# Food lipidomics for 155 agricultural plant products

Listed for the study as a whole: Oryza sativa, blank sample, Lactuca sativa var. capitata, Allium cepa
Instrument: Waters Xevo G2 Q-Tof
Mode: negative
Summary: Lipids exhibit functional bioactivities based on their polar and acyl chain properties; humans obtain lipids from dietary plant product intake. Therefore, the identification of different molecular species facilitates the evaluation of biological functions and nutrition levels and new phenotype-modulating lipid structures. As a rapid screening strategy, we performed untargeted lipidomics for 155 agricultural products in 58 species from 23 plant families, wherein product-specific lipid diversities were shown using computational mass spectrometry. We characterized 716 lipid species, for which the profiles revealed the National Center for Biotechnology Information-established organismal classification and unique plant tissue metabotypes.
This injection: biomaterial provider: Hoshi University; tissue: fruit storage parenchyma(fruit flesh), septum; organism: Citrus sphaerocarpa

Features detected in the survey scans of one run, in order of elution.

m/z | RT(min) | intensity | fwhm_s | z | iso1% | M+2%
698.479 | 5.14 | 5.7e2 | 6 | - | - | -
192.024 | 5.15 | 6.0e2 | 4 | - | - | -
694.462 | 5.15 | 4.9e2 | 2 | - | - | -
560.444 | 5.15 | 1.9e2 | 2 | - | - | -
101.931 | 5.15 | 3.3e2 | 2 | - | - | -
559.429 | 5.15 | 3.1e2 | 2 | - | - | -
112.012 | 5.15 | 2.6e2 | 5 | - | - | -
802.566 | 5.15 | 2.3e2 | 3 | - | - | -
848.629 | 5.15 | 2.2e2 | 2 | - | - | -
182.843 | 5.15 | 1.5e2 | 2 | - | - | -
758.463 | 5.15 | 1.3e2 | 2 | - | - | -
1275.767 | 5.16 | 2.9e2 | 2 | - | - | -
320.716 | 5.16 | 2.6e2 | 5 | - | - | -
700.501 | 5.16 | 2.5e2 | 4 | - | - | -
173.011 | 5.17 | 3.9e2 | 10 | - | - | -
831.605 | 5.17 | 2.0e2 | 4 | - | - | -
199.941 | 5.17 | 2.0e2 | 2 | - | - | -
627.547 | 5.17 | 4.4e2 | 2 | - | - | -
279.913 | 5.17 | 1.3e2 | 4 | - | - | -
814.586 | 5.17 | 1.1e2 | 2 | - | - | -
818.565 | 5.17 | 1.0e2 | 1 | - | - | -
144.878 | 5.18 | 3.9e2 | 2 | - | - | -
848.640 | 5.18 | 2.4e2 | 1 | - | - | -
601.534 | 5.18 | 2.1e2 | 2 | - | - | -
875.655 | 5.18 | 3.6e2 | 2 | 1 | 63 | -
611.558 | 5.18 | 2.2e2 | 2 | - | - | -
871.617 | 5.18 | 1.5e2 | 3 | - | - | -
723.537 | 5.18 | 4.7e2 | 1 | - | - | -
1287.770 | 5.18 | 1.4e2 | 2 | - | - | -
863.485 | 5.19 | 2.0e2 | 2 | - | - | -
555.442 | 5.19 | 1.7e2 | 2 | - | - | -
684.611 | 5.19 | 3.4e2 | 4 | - | - | -
106.042 | 5.19 | 1.4e2 | 2 | - | - | -
858.605 | 5.20 | 5.0e2 | 2 | - | - | -
812.569 | 5.20 | 4.7e2 | 3 | - | - | -
183.945 | 5.20 | 2.8e2 | 6 | - | - | -
802.557 | 5.20 | 2.8e2 | 2 | - | - | -
802.625 | 5.20 | 1.3e2 | 2 | - | - | -
395.390 | 5.20 | 4.6e2 | 2 | - | - | -
845.597 | 5.20 | 2.5e2 | 2 | - | - | -
769.415 | 5.20 | 2.1e2 | 3 | - | - | -
688.565 | 5.20 | 5.1e2 | 3 | 1 | 57 | 31
828.579 | 5.20 | 4.2e2 | 2 | - | - | -
559.436 | 5.20 | 2.9e2 | 2 | - | - | -
739.450 | 5.20 | 9.9e1 | 2 | - | - | -
545.461 | 5.21 | 3.9e2 | 2 | - | - | -
1289.787 | 5.21 | 2.9e2 | 3 | - | - | -
1273.741 | 5.21 | 2.8e2 | 2 | - | - | -
747.607 | 5.21 | 2.3e2 | 2 | - | - | -
720.598 | 5.21 | 2.2e2 | 3 | - | - | -
844.599 | 5.21 | 5.8e2 | 2 | - | - | -
747.620 | 5.21 | 5.3e2 | 2 | - | - | -
142.883 | 5.21 | 3.8e2 | 3 | - | - | -
843.604 | 5.21 | 3.7e2 | 2 | - | - | -
144.882 | 5.21 | 2.2e2 | 2 | - | - | -
846.608 | 5.22 | 3.8e2 | 2 | - | - | -
813.576 | 5.22 | 3.2e2 | 3 | - | - | -
842.598 | 5.22 | 3.1e2 | 2 | - | - | -
134.035 | 5.22 | 2.2e2 | 6 | - | - | -
940.648 | 5.22 | 2.0e2 | 2 | - | - | -
180.856 | 5.22 | 1.5e2 | 2 | - | - | -
998.727 | 5.22 | 3.6e2 | 5 | - | - | -
129.022 | 5.22 | 2.5e2 | 3 | - | - | -
884.642 | 5.22 | 1.5e2 | 2 | - | - | -
148.050 | 5.22 | 1.4e2 | 3 | - | - | -
299.200 | 5.23 | 4.9e2 | 1 | - | - | -
699.590 | 5.23 | 3.6e2 | 2 | - | - | -
842.580 | 5.23 | 3.1e2 | 3 | - | - | -
845.611 | 5.23 | 3.1e2 | 4 | - | - | -
115.003 | 5.23 | 3.0e2 | 1 | - | - | -
693.447 | 5.23 | 5.6e2 | 4 | - | - | -
1003.651 | 5.24 | 2.8e2 | 3 | - | - | -
123.056 | 5.24 | 1.6e2 | 2 | - | - | -
693.459 | 5.24 | 4.0e2 | 3 | - | - | -
957.660 | 5.24 | 1.3e2 | 2 | - | - | -
200.856 | 5.24 | 1.1e2 | 3 | - | - | -
829.583 | 5.24 | 1.0e2 | 2 | - | - | -
858.617 | 5.25 | 6.0e2 | 2 | - | - | -
890.676 | 5.25 | 5.7e2 | 2 | - | - | -
395.392 | 5.25 | 4.0e2 | 3 | - | - | -
173.006 | 5.25 | 3.9e2 | 2 | - | - | -
322.716 | 5.25 | 3.3e2 | 2 | - | - | -
1275.742 | 5.25 | 1.6e2 | 4 | - | - | -
1035.717 | 5.26 | 5.0e2 | 2 | - | - | -
159.977 | 5.26 | 3.4e2 | 1 | - | - | -
139.958 | 5.26 | 1.6e2 | 3 | - | - | -
781.626 | 5.26 | 4.9e2 | 3 | - | - | -
121.043 | 5.26 | 3.2e2 | 3 | - | - | -
694.465 | 5.26 | 1.4e2 | 1 | - | - | -
904.677 | 5.26 | 1.0e2 | 3 | - | - | -
109.037 | 5.26 | 5.2e2 | 2 | - | - | -
700.508 | 5.26 | 3.0e2 | 5 | - | - | -
734.587 | 5.27 | 5.6e2 | 4 | 1 | 62 | -
1023.531 | 5.27 | 2.7e2 | 5 | - | - | -
870.603 | 5.27 | 2.5e2 | 3 | - | - | -
1087.605 | 5.27 | 2.3e2 | 4 | - | - | -
832.607 | 5.27 | 2.1e2 | 3 | - | - | -
780.656 | 5.27 | 1.8e2 | 3 | - | - | -
1056.682 | 5.28 | 3.5e2 | 3 | - | - | -
956.683 | 5.28 | 3.5e2 | 5 | - | - | -
